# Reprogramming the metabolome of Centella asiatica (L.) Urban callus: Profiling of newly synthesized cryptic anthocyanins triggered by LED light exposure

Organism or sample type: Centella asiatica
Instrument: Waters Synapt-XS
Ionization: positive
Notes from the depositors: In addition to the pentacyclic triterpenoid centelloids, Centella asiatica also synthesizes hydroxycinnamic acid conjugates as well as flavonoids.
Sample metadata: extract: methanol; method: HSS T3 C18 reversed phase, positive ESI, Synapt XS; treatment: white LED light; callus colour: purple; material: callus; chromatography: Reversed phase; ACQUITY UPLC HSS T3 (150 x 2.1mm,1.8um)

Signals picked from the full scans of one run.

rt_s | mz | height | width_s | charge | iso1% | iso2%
772 | 248.190 | 2.9e2 | 5 | - | - | -
773 | 279.259 | 2.2e2 | 12 | - | - | -
773 | 280.125 | 2.3e2 | 2 | - | - | -
773 | 319.253 | 2.1e2 | 8 | - | - | -
774 | 743.415 | 5.3e2 | 2 | - | - | -
774 | 280.120 | 3.5e2 | 5 | - | - | -
774 | 744.429 | 2.8e2 | 2 | 1 | 28 | -
774 | 229.160 | 2.4e2 | 9 | - | - | -
774 | 744.405 | 2.3e2 | 1 | 1 | 41 | -
775 | 362.324 | 2.6e2 | 2 | - | - | -
775 | 248.193 | 2.9e2 | 6 | - | - | -
775 | 295.257 | 2.0e2 | 4 | - | - | -
775 | 295.251 | 2.9e2 | 2 | - | - | -
775 | 165.126 | 3.0e2 | 2 | - | - | -
775 | 337.262 | 2.7e2 | 3 | - | - | -
776 | 298.301 | 4.8e2 | 2 | 1 | 23 | -
776 | 297.268 | 2.5e2 | 6 | - | - | -
776 | 194.137 | 2.6e2 | 7 | - | - | -
776 | 280.287 | 2.4e2 | 2 | - | - | -
776 | 319.257 | 2.1e2 | 5 | - | - | -
777 | 170.113 | 2.3e2 | 7 | - | - | -
778 | 280.128 | 2.9e2 | 3 | - | - | -
778 | 297.272 | 2.7e2 | 5 | 1 | 34 | -
778 | 230.162 | 2.3e2 | 7 | - | - | -
778 | 351.244 | 2.1e2 | 11 | - | - | -
778 | 229.164 | 2.8e2 | 7 | - | - | -
779 | 199.198 | 2.7e2 | 5 | - | - | -
779 | 342.131 | 2.0e2 | 5 | - | - | -
779 | 301.101 | 2.0e2 | 4 | - | - | -
780 | 337.266 | 2.0e2 | 3 | - | - | -
780 | 166.118 | 2.2e2 | 2 | - | - | -
780 | 319.252 | 2.1e2 | 5 | - | - | -
781 | 224.150 | 4.0e2 | 10 | - | - | -
782 | 367.276 | 2.6e2 | 2 | - | - | -
782 | 297.275 | 2.4e2 | 3 | - | - | -
783 | 337.262 | 2.3e2 | 5 | - | - | -
783 | 279.183 | 2.3e2 | 1 | - | - | -
783 | 319.258 | 2.1e2 | 3 | - | - | -
784 | 248.195 | 3.1e2 | 3 | - | - | -
784 | 370.285 | 2.6e2 | 3 | - | - | -
